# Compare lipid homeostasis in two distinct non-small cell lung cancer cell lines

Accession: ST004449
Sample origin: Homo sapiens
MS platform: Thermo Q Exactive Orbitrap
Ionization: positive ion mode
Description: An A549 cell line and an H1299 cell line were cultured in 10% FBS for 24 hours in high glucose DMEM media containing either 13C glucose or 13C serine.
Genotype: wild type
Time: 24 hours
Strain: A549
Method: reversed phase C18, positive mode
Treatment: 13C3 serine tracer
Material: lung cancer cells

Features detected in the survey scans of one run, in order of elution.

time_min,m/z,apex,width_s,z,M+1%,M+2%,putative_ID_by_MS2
7.98,659.2860,2.4e7,6,1,36,8,
7.98,654.3309,2.3e7,6,1,37,8,
7.98,696.3526,4.4e6,6,1,38,10,
7.98,675.2601,3.0e6,6,1,36,12,
8.03,256.2630,3.7e6,5,1,19,-,Palmitamide; C16H33NO [M+H]+
8.07,524.3704,7.6e7,6,1,29,5,LPC 18:0; C26H54NO7P [M+H]+
8.07,546.3522,2.8e7,6,1,30,5,
8.16,482.3239,3.2e6,5,1,29,-,
8.25,353.2658,9.1e6,5,1,21,2,
8.31,717.6137,3.1e6,6,1,49,15,
8.37,349.2369,5.5e6,11,1,22,3,
8.37,371.2187,5.0e6,13,1,24,3,
8.47,386.3252,4.5e6,5,1,24,3,
8.48,329.2422,1.6e7,6,1,21,3,
8.48,411.2453,3.5e6,7,1,22,3,
8.48,635.4956,2.8e6,5,1,41,8,
8.71,365.3017,1.3e7,6,1,23,3,
8.71,283.2628,5.4e6,6,1,20,2,
8.71,325.3096,5.2e6,6,1,22,3,
8.85,363.2526,2.5e7,12,1,24,3,
8.85,385.2343,2.2e7,12,1,24,3,
9.06,681.6495,3.4e7,6,1,46,12,C42H85N2O4+
9.08,369.3832,3.0e6,20,1,25,3,C23H49N2O+
9.09,701.6181,1.1e8,6,1,49,17,
9.09,723.5995,3.0e7,6,1,49,13,
9.09,760.6664,1.2e7,7,1,50,12,
9.09,683.6079,4.5e6,7,1,50,14,
9.09,665.5953,3.1e6,6,1,55,9,
9.16,481.2557,3.1e6,7,1,37,7,
9.22,381.2969,3.7e7,6,1,23,3,
9.22,341.3044,1.2e7,6,1,23,3,C21H41O3+
9.22,359.3150,5.9e6,6,1,24,3,MG 18:0; C21H42O4 [M+H]+
9.22,379.3179,3.8e6,7,1,24,-,
9.22,699.6030,3.7e6,6,1,46,-,
9.40,728.5880,3.0e6,7,1,42,10,
9.42,557.2088,1.3e7,5,1,21,3,
9.42,562.1641,6.7e6,5,1,22,4,
9.47,401.3410,1.7e7,5,1,30,4,C27H45O2+
9.47,423.3228,7.4e6,6,1,30,4,
9.50,684.5619,3.2e6,6,1,41,10,
9.55,338.3414,4.3e6,6,1,24,3,
9.60,640.5356,3.2e6,6,1,39,8,
9.62,729.6500,3.1e6,7,1,52,17,
9.66,391.2838,4.5e7,6,1,26,-,
9.66,413.2656,3.9e7,6,1,26,4,
9.66,279.1587,5.6e6,6,1,18,-,
9.70,596.5089,3.4e6,6,1,35,7,
9.73,371.3151,5.5e7,5,1,25,3,Di(2-ethylhexyl) adipate; C22H42O4 [M+H]+
9.73,393.2968,5.1e7,5,1,25,3,
9.73,259.1901,8.0e6,5,1,14,1,
9.85,744.5618,6.0e6,6,1,46,12,C41H78NO10+
9.85,766.5437,3.1e6,6,1,46,13,
9.92,385.2730,8.8e6,6,1,27,4,C25H37O3+
9.92,889.4989,4.6e6,6,1,52,19,
9.92,867.5170,2.8e6,6,1,47,16,
9.98,736.5121,9.6e6,6,1,44,11,
9.98,758.4940,2.8e6,5,1,38,10,
10.11,338.3412,8.1e7,5,1,24,3,C22H44NO+
10.11,360.3230,4.2e7,5,1,23,3,
10.11,321.3146,4.8e6,5,1,24,3,
10.14,425.3382,6.2e6,6,1,28,4,
10.14,385.3457,4.0e6,6,1,30,-,
10.15,762.5273,4.8e6,6,1,44,12,C40H76NO10P [M+H]+
10.21,585.2399,7.2e7,5,1,25,4,
10.21,590.1947,3.0e7,5,1,24,4,
10.31,339.2890,4.0e6,7,1,24,2,C21H39O3+
10.31,385.2732,3.6e6,9,1,26,-,C25H37O3+
10.31,843.5149,3.1e6,6,1,49,14,
10.41,366.3726,3.3e6,6,1,26,3,
10.46,419.3152,5.8e6,20,1,26,-,
10.46,441.2971,4.9e6,18,1,27,4,
10.53,599.5029,2.3e7,6,1,43,-,
10.53,881.5147,9.5e6,6,1,50,-,
10.53,575.5030,5.7e6,11,1,39,11,
10.53,859.5327,5.0e6,6,1,47,-,
10.53,893.6748,3.0e6,6,1,47,18,
10.53,903.4965,2.9e6,6,1,47,-,
10.56,365.1050,1.0e7,365,-,-,-,
10.64,625.5183,4.8e7,6,1,46,11,
10.64,907.5299,2.0e7,6,1,52,18,C47H81O13P [M+Na]+
10.64,885.5480,1.1e7,6,1,48,16,C47H81O13P [M+H]+
10.64,929.5119,5.7e6,7,1,52,28,
10.64,637.6232,4.5e6,6,1,39,8,C40H81N2O3+
10.64,902.5747,3.8e6,6,1,52,17,PI 38:5; C47H81O13P [M+NH4]+
10.64,738.5481,2.9e6,6,1,34,9,
10.66,657.5920,1.7e7,6,1,43,14,C42H77N2O3+
10.66,679.5740,4.0e6,5,1,46,10,
10.69,764.5443,4.0e6,5,1,43,15,
10.76,675.5430,4.9e7,6,1,43,25,SM 32:1;O2; C37H75N2O6P [M+H]+
10.76,697.5247,1.6e7,5,1,43,24,C37H75N2NaO6P+
10.77,497.3811,2.9e6,90,-,-,-,
10.80,613.5182,5.3e6,6,1,47,10,
10.83,513.5361,9.3e6,5,1,36,6,
10.85,678.5058,8.8e7,5,1,41,11,C36H72NO8P [M+H]+
10.85,877.6339,6.0e7,5,1,50,14,
10.85,855.6523,5.3e7,5,1,49,15,
10.85,700.4877,2.0e7,5,1,40,-,
10.85,837.6416,1.4e7,5,1,51,15,
10.85,657.2338,6.2e6,7,1,28,10,
10.85,876.6279,4.0e6,5,-,-,-,
10.85,702.5050,3.9e6,6,1,41,-,
10.85,854.6461,3.4e6,5,-,-,-,
10.86,601.5181,1.2e7,6,1,44,11,
10.86,859.5294,8.6e6,7,1,48,22,C43H81O13P [M+Na]+
10.86,883.5295,3.8e6,6,1,52,-,C45H81O13P [M+Na]+
10.88,683.6073,5.5e6,9,1,49,-,
10.90,613.2707,2.4e8,5,1,27,5,
10.90,618.2255,6.8e7,6,1,27,4,
10.90,634.1996,5.1e6,6,1,24,11,
10.90,700.2290,3.0e6,4,1,27,-,
10.93,701.5581,1.1e8,6,1,45,16,SM 34:2;O2; C39H77N2O6P [M+H]+
10.93,723.5397,2.8e7,6,1,44,15,C39H77N2NaO6P+
10.95,577.5181,5.1e7,10,1,40,10,C37H69O4+
10.95,771.5132,1.2e7,5,1,45,12,C40H77O10P [M+Na]+
10.96,907.5274,3.1e6,5,1,45,-,
10.97,603.5336,4.3e7,9,1,46,11,C39H72O5 [M+H-H2O]+
10.97,885.5452,1.3e7,5,1,51,-,C45H83O13P [M+Na]+
10.99,726.5029,1.9e7,12,1,43,-,C38H74NNaO8P+
10.99,429.3716,6.3e6,5,1,30,5,C29H49O2+
10.99,814.6022,5.2e6,6,1,48,12,
10.99,863.5631,4.8e6,8,1,53,16,C45H83O13P [M+H]+
11.00,651.5332,2.5e7,6,1,47,-,
11.00,933.5442,8.5e6,5,1,54,-,C49H83NaO13P+
11.00,752.5628,4.9e6,5,1,46,10,
11.00,928.5889,3.4e6,5,1,50,-,PI 40:6; C49H83O13P [M+NH4]+
11.02,677.5576,1.5e7,5,1,48,58,
11.02,730.5804,6.1e6,6,1,43,10,
11.02,568.5285,3.8e6,6,1,40,-,C35H70NO4+
11.05,627.5334,5.0e8,6,1,45,11,
11.05,887.5627,1.1e8,6,1,52,16,
11.05,909.5446,9.6e7,7,1,54,18,
11.05,904.5893,4.2e7,5,1,52,18,
11.05,728.5207,6.4e6,15,1,42,-,PC 32:3; C40H74NO8P [M+H]+
11.05,1796.1007,6.0e6,5,1,92,60,
11.05,1774.1176,3.7e6,5,1,84,49,
11.05,341.3039,3.6e6,6,1,23,-,
11.05,925.5160,3.6e6,7,1,61,29,
11.05,583.3228,2.9e6,6,1,38,-,
11.06,704.5208,2.0e8,8,1,44,13,PC 30:1; C38H74NO8P [M+H]+
11.06,689.5578,9.4e7,5,1,41,12,
11.06,931.5266,6.3e6,10,1,57,-,
11.07,711.5393,6.2e6,6,1,39,12,
11.10,675.5884,3.2e7,6,1,43,10,
11.10,693.5989,3.2e7,6,1,43,11,
11.10,513.5360,8.6e6,6,1,35,6,
11.10,752.6474,3.1e6,6,1,41,12,
11.12,715.5808,4.3e7,6,1,41,9,
11.12,615.5336,6.2e6,6,1,44,-,C40H71O4+
11.13,778.5367,8.6e6,8,1,48,-,C44H76NO8P [M+H]+
11.13,762.5270,5.9e6,15,-,-,-,PS 34:1; C40H76NO10P [M+H]+
11.13,763.5300,4.8e6,17,1,55,-,
11.13,714.5744,3.3e6,6,-,-,-,
11.15,765.5366,1.8e7,18,1,45,-,
11.15,653.5491,1.6e7,7,-,-,-,
11.15,787.5188,5.5e6,15,1,34,-,
11.16,692.5214,2.8e7,5,1,41,11,
11.16,714.5033,5.4e6,6,1,43,-,
11.16,591.5335,3.0e6,10,1,42,11,C38H71O4+
11.19,754.5367,2.2e7,6,1,44,-,
11.19,839.5525,7.5e6,12,1,45,-,
11.19,776.5180,4.4e6,6,1,49,-,
11.20,730.5370,1.0e8,13,1,46,11,PC 32:2; C40H76NO8P [M+H]+
11.20,665.6545,3.0e7,5,1,44,11,C42H85N2O3+
11.20,752.5188,2.2e7,11,1,42,-,C40H76NO8P [M+Na]+
11.20,813.5388,6.5e6,13,-,-,-,
11.20,837.5349,5.6e6,11,1,47,-,
11.20,531.4069,4.8e6,4,1,30,-,
11.20,789.5470,3.5e6,14,-,-,-,
11.20,641.5495,3.2e6,16,-,-,-,
11.22,667.6124,1.2e7,6,1,46,11,
11.22,788.5451,3.5e6,13,-,-,-,
11.23,685.6232,1.0e8,6,1,51,15,C44H81N2O3+
11.23,707.6050,2.3e7,6,1,49,13,
11.23,744.6715,1.1e7,6,1,46,13,
11.23,664.5266,5.5e6,7,1,40,12,
11.25,579.5340,2.7e6,9,1,43,11,
11.27,653.5494,2.7e7,5,1,46,-,
11.27,804.5525,1.1e7,8,1,51,-,PC 38:7; C46H78NO8P [M+H]+
11.27,935.5605,1.0e7,5,1,54,-,
11.27,365.1046,7.8e6,14,1,14,3,
11.27,913.5737,6.9e6,9,1,54,-,
11.27,651.3428,4.6e6,5,1,32,-,
11.27,930.6064,2.9e6,6,1,58,-,C49H89NO13P+
11.29,657.2338,7.8e6,6,1,31,9,
11.32,740.5182,8.3e6,10,1,59,-,
11.33,718.5365,5.1e7,9,1,42,10,
11.33,911.5606,3.2e7,6,1,53,-,C47H85NaO13P+
11.33,889.5786,1.8e7,6,1,49,18,
11.33,906.6053,6.4e6,6,1,49,18,PI 38:3; C47H85O13P [M+NH4]+
11.33,516.4249,4.4e6,5,1,33,-,C29H54O6 [M+NH4]+
11.33,933.5429,4.4e6,11,1,51,-,
11.33,636.4950,3.2e6,6,1,45,-,
11.35,629.5492,1.4e8,6,1,45,-,
11.35,887.5608,1.0e7,8,1,55,-,
11.35,865.5782,4.6e6,7,1,49,16,
11.36,605.5492,5.5e7,7,1,46,11,C39H73O4+
11.37,703.5742,1.1e9,6,1,48,42,
11.37,725.5550,1.3e8,7,1,49,40,
11.37,1406.1410,1.1e7,4,1,95,103,
11.37,807.5590,6.4e6,7,-,-,-,
11.37,1430.1295,5.3e6,4,1,59,25,
11.37,1428.1229,4.5e6,4,1,80,-,
11.37,779.5510,2.8e6,14,-,-,-,
11.39,690.5420,4.0e6,10,1,40,-,PC O-30:1; C38H76NO7P [M+H]+
11.40,808.5672,1.3e7,6,1,47,15,
11.40,915.5944,7.0e6,6,1,51,17,
11.40,682.5594,2.9e6,5,1,44,-,
11.42,655.5646,3.2e7,6,1,45,12,C43H75O4+
11.42,937.5759,8.0e6,6,1,52,18,C49H87O13P [M+Na]+
11.42,854.5681,4.3e6,6,1,63,18,C50H81NO8P+
11.44,780.5523,5.5e7,8,1,50,-,PC 36:5; C44H78NO8P [M+H]+
11.44,802.5340,8.1e6,9,1,51,-,C44H78NO8P [M+Na]+
11.46,706.5372,7.3e8,6,1,42,12,PC 30:0; C38H76NO8P [M+H]+
11.46,728.5186,1.1e8,7,1,40,-,
11.46,1412.0642,7.1e6,5,1,87,40,
11.46,810.5230,6.5e6,7,1,52,-,
11.46,765.5855,4.2e6,6,1,54,13,
11.46,744.4955,3.2e6,6,1,53,-,
11.46,1434.0434,3.0e6,4,1,91,91,
11.47,738.5053,9.6e6,6,1,44,-,C41H73NO8P+
11.47,830.5681,8.0e6,7,1,48,-,
11.47,841.5682,4.0e6,13,1,46,-,
11.49,643.5647,1.1e7,6,1,51,12,
11.49,768.5526,8.1e6,7,1,51,-,
11.49,817.5665,7.6e6,14,-,-,-,
11.49,925.5760,2.8e6,6,1,59,20,
11.50,744.5521,3.3e7,9,1,42,11,C41H79NO8P+
11.50,631.5650,1.7e7,8,1,44,11,C41H75O4+
11.50,738.6449,5.0e6,6,1,49,-,
11.50,733.9562,3.7e6,6,2,81,-,
11.51,793.5678,6.4e7,14,-,-,-,
11.51,790.5584,2.4e7,14,1,76,45,
11.51,815.5506,2.1e7,15,1,49,-,
11.51,812.5398,7.3e6,13,-,-,-,
11.51,1466.9075,5.1e6,5,1,92,92,
11.51,1488.8907,4.3e6,6,1,88,92,
11.51,814.5484,3.7e6,14,-,-,-,
11.53,641.3019,4.0e8,5,1,30,6,
11.53,646.2568,7.1e7,5,1,28,5,
11.53,778.5342,9.8e6,7,1,40,-,
11.53,662.2307,5.1e6,4,1,28,12,
11.53,696.4950,3.8e6,5,1,47,17,
11.53,767.5411,2.9e6,11,-,-,-,
11.54,756.5495,5.4e7,21,1,46,14,
11.54,729.5848,2.8e7,11,1,47,20,
11.54,751.5709,5.1e6,5,1,47,15,C41H81N2O6P [M+Na]+
11.56,794.5706,2.9e7,18,-,-,-,
11.56,818.5697,5.1e6,13,1,37,-,
11.60,856.5829,5.0e6,7,1,57,-,PC 42:9; C50H82NO8P [M+H]+
11.61,705.5894,2.4e8,6,1,50,72,SM 34:0;O2; C39H81N2O6P [M+H]+
11.61,727.5723,3.3e7,6,1,47,-,
11.61,1464.0991,3.0e7,9,1,91,42,
11.61,690.5059,2.4e7,9,1,48,34,
11.61,795.5736,9.9e6,14,-,-,-,
11.61,1488.0880,5.6e6,9,1,52,-,
11.61,712.4867,4.9e6,8,1,48,-,
11.61,1437.1371,4.9e6,5,1,83,103,
11.63,796.6273,3.2e6,6,1,41,-,
11.65,732.5529,1.6e9,10,1,45,13,
11.65,754.5340,2.5e8,9,1,44,-,
11.65,369.3506,1.9e7,6,1,26,4,C27H45+
11.65,1486.0803,1.0e7,9,1,85,-,
11.65,770.5671,9.3e6,11,1,43,12,
11.65,1120.3078,4.9e6,8,2,149,-,
11.65,791.6008,4.8e6,12,-,-,-,
11.67,805.6406,7.7e6,8,1,57,-,
11.67,770.5080,7.4e6,10,1,48,20,
11.67,755.0364,7.3e6,9,1,17,-,
11.67,812.4931,3.6e6,12,1,48,38,
11.68,717.5899,1.3e7,6,1,53,39,SM 35:1;O2; C40H81N2O6P [M+H]+
11.68,836.5369,1.2e7,12,1,61,-,
11.68,568.5292,3.3e6,6,1,30,-,C35H70NO4+
11.70,1538.1145,4.2e6,8,1,86,-,
11.70,1512.0964,3.6e6,5,1,101,-,
11.71,1490.1149,9.7e6,6,1,94,44,
11.71,651.5653,4.0e6,7,1,53,-,C39H75N2O5+
11.71,513.5360,3.9e6,5,1,44,-,
11.72,806.5678,1.7e8,5,1,50,-,PC 38:6; C46H80NO8P [M+H]+
11.72,828.5499,2.4e7,6,1,56,-,
11.72,657.5800,9.7e6,6,1,50,14,
11.74,716.5216,5.7e7,9,1,44,-,C39H75NO8P+
11.74,764.5209,4.4e7,5,1,50,31,C43H75NO8P+
11.74,738.5034,9.1e6,11,1,52,-,C39H74NNaO8P+
11.74,862.5526,5.4e6,12,1,58,-,
11.74,719.5313,4.8e6,10,-,-,-,
11.75,720.5530,7.4e7,6,1,44,11,C39H79NO8P+
11.75,786.5029,7.7e6,6,1,61,30,C43H74NNaO8P+
11.75,575.5021,3.8e6,11,1,37,-,
11.75,1514.1105,3.2e6,8,1,78,-,
11.78,782.5676,5.2e8,6,1,50,-,
11.78,722.5109,6.8e7,6,1,41,13,C41H73NO7P+
11.78,804.5498,6.4e7,7,1,44,-,
11.78,1540.1294,9.4e6,5,1,93,59,
11.78,1564.1283,4.7e6,6,1,97,50,
11.78,886.5529,3.2e6,7,1,62,-,
11.79,758.5683,7.5e8,10,1,48,13,C42H81NO8P+
11.79,780.5501,9.2e7,11,1,46,-,
11.79,690.5418,1.6e7,7,1,45,-,PC O-30:1; C38H76NO7P [M+H]+
11.79,744.4930,1.1e7,7,1,44,16,
11.79,1516.1297,8.7e6,7,1,82,45,
11.81,740.5215,9.2e7,6,1,50,41,C41H75NO8P+
11.81,762.5023,1.4e7,6,1,49,-,
11.81,599.5021,4.2e6,6,1,46,10,
11.81,817.6136,2.9e6,9,1,53,-,
11.82,718.5281,1.2e7,11,-,-,-,
11.84,710.5111,6.2e6,7,1,50,-,C40H73NO7P+
11.84,766.5728,5.9e6,6,1,51,-,
11.84,1484.9186,5.6e6,6,1,88,60,
11.85,832.5835,6.9e7,7,1,50,-,PC 40:7; C48H82NO8P [M+H]+
11.85,692.5576,2.9e7,7,1,42,11,PC O-30:0; C38H78NO7P [M+H]+
11.85,854.5657,1.0e7,7,1,51,-,C48H82NO8P [M+Na]+
11.86,790.5322,2.7e7,7,1,48,-,
11.86,963.9049,1.6e7,6,1,66,25,
11.86,812.5136,5.2e6,5,1,44,-,
11.86,1042.9223,4.9e6,6,1,63,31,
11.86,714.5394,4.4e6,7,1,36,-,
11.86,679.3731,3.5e6,5,1,34,-,
11.88,983.8737,8.6e7,6,1,66,28,
11.88,1005.8558,1.9e7,7,1,68,21,
11.88,1056.9632,9.1e6,7,1,73,28,
11.88,753.6131,4.1e6,6,1,43,10,
11.91,746.5686,2.8e8,8,1,47,13,
11.91,808.5836,2.7e8,7,1,52,14,
11.91,830.5657,4.1e7,7,1,51,-,
11.92,768.5467,8.0e7,8,1,37,-,
11.92,788.5184,2.9e7,6,1,48,-,
11.92,704.5215,7.1e6,7,1,46,-,
11.92,698.5106,4.7e6,7,1,49,-,C39H73NO7P+
11.93,766.5370,1.5e8,6,1,51,-,C43H77NO8P+
11.93,625.5180,4.9e6,6,1,46,-,C41H70O5 [M+H-H2O]+
11.93,719.6049,2.9e6,6,1,54,105,
11.95,742.5374,3.4e7,10,1,44,26,C41H77NO8P+
11.95,1468.9244,5.7e6,7,1,102,87,
11.95,765.5236,3.7e6,7,-,-,-,
11.96,674.5109,2.3e7,7,1,42,13,
11.96,1490.9064,8.5e6,6,1,84,91,
11.96,734.9650,8.0e6,6,2,91,-,
11.96,858.5989,5.0e6,10,1,56,-,PC 42:8; C50H84NO8P [M+H]+
11.96,725.9596,4.9e6,5,2,86,-,
11.96,696.4933,4.6e6,7,1,45,-,
11.96,746.9586,4.4e6,6,2,53,-,
11.96,792.5898,3.8e6,7,-,-,-,
11.96,791.5627,3.7e6,5,-,-,-,
11.96,736.9466,3.3e6,6,2,99,-,
11.96,757.9513,3.2e6,6,1,21,-,
11.97,274.0916,4.1e6,5,1,12,-,
11.97,736.5266,3.8e6,7,1,44,-,
11.97,1265.8454,3.6e6,6,1,83,95,
11.97,745.9556,3.3e6,6,-,-,-,
11.97,292.1021,3.1e6,7,-,-,-,
12.00,731.6056,8.2e7,7,1,48,40,SM 36:1;O2; C41H83N2O6P [M+H]+
12.00,716.5578,2.8e7,10,1,48,-,
12.00,753.5867,1.4e7,5,1,48,47,C41H83N2NaO6P+
12.01,784.5838,2.2e8,11,1,49,14,
12.01,806.5660,4.0e7,11,1,50,-,
12.01,740.5544,8.5e6,11,1,46,-,
12.01,738.5395,5.6e6,8,1,45,-,
12.03,772.5838,1.1e8,9,1,46,13,C43H82NO8P [M+H]+
12.03,794.5667,2.2e7,8,1,52,-,
12.03,790.5687,9.7e6,7,-,-,-,
12.03,820.5844,5.0e6,7,1,43,-,
12.03,810.6799,2.8e6,6,1,54,-,
12.04,730.5383,1.2e7,7,1,46,-,
12.04,520.5082,8.6e6,6,1,50,-,Cer 34:1;O2; C34H67NO3 [M+H-H2O]+
12.04,522.5146,5.7e6,6,1,43,-,
12.06,748.5261,1.7e8,7,1,47,-,
12.06,770.5084,3.3e7,6,1,51,18,
12.07,756.5497,1.0e8,6,1,42,-,
12.07,718.5737,5.5e7,11,1,46,12,PC O-32:1; C40H80NO7P [M+H]+
12.07,838.5531,6.9e6,6,1,49,-,
12.07,793.6201,2.9e6,5,1,55,24,
12.08,734.5685,7.4e8,6,1,46,13,
12.08,1468.1310,8.6e6,4,1,80,49,
12.08,692.5221,5.5e6,6,1,49,46,
12.10,796.5832,1.5e7,6,1,47,-,C45H83NO8P+
12.10,665.5815,1.1e7,6,1,50,14,C40H77N2O5+
12.11,754.5369,1.1e7,6,1,50,-,
12.11,788.5549,5.2e6,6,1,58,-,
12.11,791.5602,2.9e6,6,-,-,-,
12.12,834.5994,5.5e7,7,1,53,18,C48H85NO8P+
12.12,766.5730,4.9e7,6,1,50,-,
12.12,768.4914,6.8e6,5,1,53,-,
12.12,856.5812,6.2e6,7,1,62,-,
12.12,1458.0880,4.3e6,5,1,79,52,
12.12,704.5569,4.2e6,6,1,46,-,
12.12,1480.0667,3.2e6,4,1,105,79,
12.14,724.5268,7.1e8,5,1,46,15,C41H75NO7P+
12.14,746.5082,1.0e8,6,1,46,-,
12.14,742.5731,1.7e7,6,1,38,-,
12.14,792.5888,1.5e7,12,1,39,-,PC O-38:6; C46H82NO7P [M+H]+
12.14,1448.0465,1.3e7,4,1,85,50,
12.14,583.5074,1.2e7,5,1,44,12,C39H67O3+
12.14,484.2813,5.0e6,5,1,31,-,
12.14,1470.0286,3.8e6,4,1,95,103,
12.14,364.2602,3.5e6,6,-,-,-,
12.14,361.2725,3.5e6,5,-,-,-,
12.15,700.5264,2.7e7,6,1,43,12,C39H75NO7P+
12.15,832.5809,7.2e6,6,-,-,-,
12.15,722.5095,4.0e6,7,-,-,-,
12.16,674.2882,2.4e7,5,1,33,6,
